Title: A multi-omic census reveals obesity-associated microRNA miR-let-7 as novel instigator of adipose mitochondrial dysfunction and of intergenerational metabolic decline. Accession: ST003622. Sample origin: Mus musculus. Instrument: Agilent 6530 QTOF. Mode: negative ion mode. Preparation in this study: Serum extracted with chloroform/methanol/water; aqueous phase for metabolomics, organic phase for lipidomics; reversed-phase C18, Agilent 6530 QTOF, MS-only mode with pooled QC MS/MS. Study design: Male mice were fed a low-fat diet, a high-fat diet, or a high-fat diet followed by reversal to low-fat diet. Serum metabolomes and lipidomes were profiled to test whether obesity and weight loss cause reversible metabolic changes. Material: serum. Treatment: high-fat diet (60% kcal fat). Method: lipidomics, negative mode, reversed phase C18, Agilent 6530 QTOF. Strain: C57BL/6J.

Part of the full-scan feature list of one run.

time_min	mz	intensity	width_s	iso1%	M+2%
7.79	652.625	1.7e4	6	46	13
7.79	688.603	9.3e3	7	49	45
7.79	766.619	8.9e3	6	56	-
7.79	715.624	4.6e3	7	56	21
7.82	529.465	3.0e5	8	37	8
7.82	253.220	3.4e3	172	-	-
7.84	666.605	1.2e4	7	45	-
7.84	680.622	3.7e5	6	46	13
7.84	620.600	4.3e4	6	46	12
7.84	59.079	3.5e3	6	-	-
7.85	656.576	7.6e4	6	44	42
7.85	734.593	2.2e4	7	45	-
7.86	683.602	3.1e4	10	-	-
7.86	710.628	1.1e4	11	47	-
7.91	684.597	1.8e4	11	36	-
7.92	682.604	3.4e4	5	-	-
7.93	706.636	1.0e5	6	50	14
7.93	646.615	1.5e4	6	44	13
7.94	709.617	1.3e4	7	-	-
7.94	760.608	1.2e4	6	50	-
7.94	736.642	4.9e3	7	52	-
8.03	527.448	3.9e4	8	39	-
8.05	660.589	4.0e3	5	-	-
8.06	658.590	7.7e3	6	-	-
8.06	685.609	5.5e3	10	-	-
8.06	736.616	4.6e3	7	54	-
8.07	682.634	2.8e4	6	48	-
8.07	684.612	5.3e3	11	-	-
8.12	726.662	3.6e4	7	47	16
8.12	666.641	2.1e4	7	51	17
8.12	780.634	1.5e4	7	44	16
8.12	702.617	1.4e4	6	44	45
8.12	756.671	3.5e3	8	53	20
8.13	729.640	6.8e3	7	53	18
8.14	708.651	1.2e4	7	50	-
8.15	752.677	4.9e3	8	52	22
8.16	697.621	6.7e3	8	49	-
8.17	1012.773	5.2e3	6	-	-
8.18	694.636	4.4e4	7	47	-
8.18	634.615	5.7e3	7	49	15
8.18	670.592	1.3e4	7	47	46
8.18	748.608	6.4e3	7	43	18
8.23	988.774	4.7e3	7	-	-
8.33	736.681	3.6e3	8	52	-
8.37	711.666	3.8e3	4	-	-
8.38	696.651	1.1e4	7	54	-
8.38	672.606	3.7e3	6	43	34
8.42	680.652	3.5e3	8	51	-
8.44	740.677	4.6e3	11	59	21
8.49	708.652	7.6e4	6	50	-
8.49	684.608	2.3e4	6	49	43
8.49	711.635	1.1e4	7	55	18
8.49	648.631	1.1e4	7	48	13
8.50	762.623	1.0e4	7	52	16
8.50	738.663	4.4e3	8	57	-
8.66	724.681	4.0e3	10	-	-
8.69	710.667	1.3e4	7	49	16
8.72	754.692	3.9e3	9	-	-
8.95	738.698	5.8e3	8	49	19
9.01	505.501	4.3e3	6	46	-
9.10	141.117	2.9e4	17	-	-
9.61	456.999	3.4e3	286	-	-
10.63	775.613	3.5e3	21	-	-
11.17	305.218	5.5e3	45	-	-
11.19	283.036	3.4e3	19	26	30
11.21	265.151	5.2e3	46	23	-
11.22	253.220	4.5e3	38	-	-
12.14	305.218	4.2e3	22	-	-
12.78	403.006	3.8e3	124	-	-
13.00	288.014	4.3e3	19	-	-
13.60	288.016	5.7e3	50	-	-
13.78	113.074	3.4e3	5	-	-
14.02	288.014	5.4e3	19	-	-
14.16	447.020	3.4e3	12	-	-
14.38	288.013	5.4e3	5	-	-
14.41	288.018	5.4e3	4	-	-
